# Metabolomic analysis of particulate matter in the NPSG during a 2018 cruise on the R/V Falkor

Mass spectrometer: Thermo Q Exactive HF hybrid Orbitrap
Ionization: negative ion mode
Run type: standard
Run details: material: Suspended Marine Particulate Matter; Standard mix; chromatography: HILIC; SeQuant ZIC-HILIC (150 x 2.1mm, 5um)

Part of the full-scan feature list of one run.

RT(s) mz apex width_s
5 116.927 4.3e7 3
5 136.051 5.3e6 3
5 145.051 5.0e6 3
5 82.029 3.6e6 3
5 108.019 2.4e6 4
5 157.051 2.1e6 3
5 159.067 2.1e6 3
5 171.067 2.0e6 3
5 96.008 1.4e6 3
5 166.061 1.3e6 4
5 140.046 1.3e6 3
5 138.030 1.1e6 3
5 114.019 1.1e6 5
5 94.029 9.2e5 4
6 255.233 1.3e8 3
6 283.264 1.2e8 3
6 96.959 1.2e7 4
6 72.992 7.8e6 4
6 61.987 7.1e6 3
6 165.019 6.8e6 4
6 100.984 6.0e6 4
6 85.998 4.1e6 4
6 140.965 3.2e6 3
6 269.212 2.9e6 4
6 121.028 2.9e6 4
6 99.925 2.7e6 4
6 297.244 2.7e6 4
6 157.123 2.6e6 4
6 118.917 2.6e6 6
6 75.008 2.5e6 4
6 227.201 1.6e6 5
6 199.170 1.5e6 5
6 60.016 1.3e6 4
6 171.138 9.4e5 5
6 115.003 8.9e5 6
6 187.097 8.7e5 4
6 80.964 8.4e5 19
11 60.983 8.7e5 9
13 156.012 3.0e6 42
16 94.979 1.7e6 11
20 194.905 8.7e5 45
23 61.987 2.6e6 6
26 61.987 2.6e6 15
28 60.983 1.1e6 16
31 94.979 1.7e6 8
35 65.013 9.8e5 9
35 68.013 9.4e5 8
36 82.029 1.1e6 10
36 60.983 8.2e5 7
44 60.983 9.7e5 8
47 65.013 9.0e5 6
47 82.040 8.0e5 5
48 106.040 9.6e6 5
48 145.051 1.2e6 5
55 91.029 1.6e6 5
57 60.983 1.1e6 13
60 91.029 2.1e6 7
60 132.056 2.1e6 9
60 136.051 8.4e5 9
60 82.029 8.3e5 5
65 106.040 1.3e7 9
65 109.040 3.0e6 8
65 145.051 1.7e6 8
65 65.013 1.3e6 4
65 82.040 1.2e6 4
65 68.013 1.1e6 4
65 148.051 9.1e5 9
65 65.997 8.5e5 10
65 123.055 8.3e5 8
65 163.062 7.8e5 8
67 283.265 6.9e6 5
67 255.233 5.6e6 5
67 96.959 1.4e6 7
69 61.987 2.3e6 8
70 120.056 1.0e6 4
70 130.040 9.6e5 4
70 105.045 9.6e5 5
70 118.040 8.8e5 4
70 171.067 8.8e5 4
70 121.051 8.3e5 4
73 61.987 2.1e6 9
79 65.013 8.9e5 4
80 60.983 9.9e5 25
81 60.983 8.7e5 10
82 61.987 2.0e6 11
84 132.056 2.1e6 16
84 136.051 8.1e5 13
90 109.040 2.2e6 11
90 82.040 9.8e5 11
90 68.013 9.1e5 16
90 82.029 8.5e5 9
94 61.987 2.0e6 10
96 106.040 1.3e7 16
96 91.029 2.1e6 8
96 145.051 1.7e6 4
96 65.013 1.4e6 5
96 105.045 9.8e5 16
96 130.040 9.4e5 4
96 171.067 8.6e5 4
96 157.051 8.3e5 5
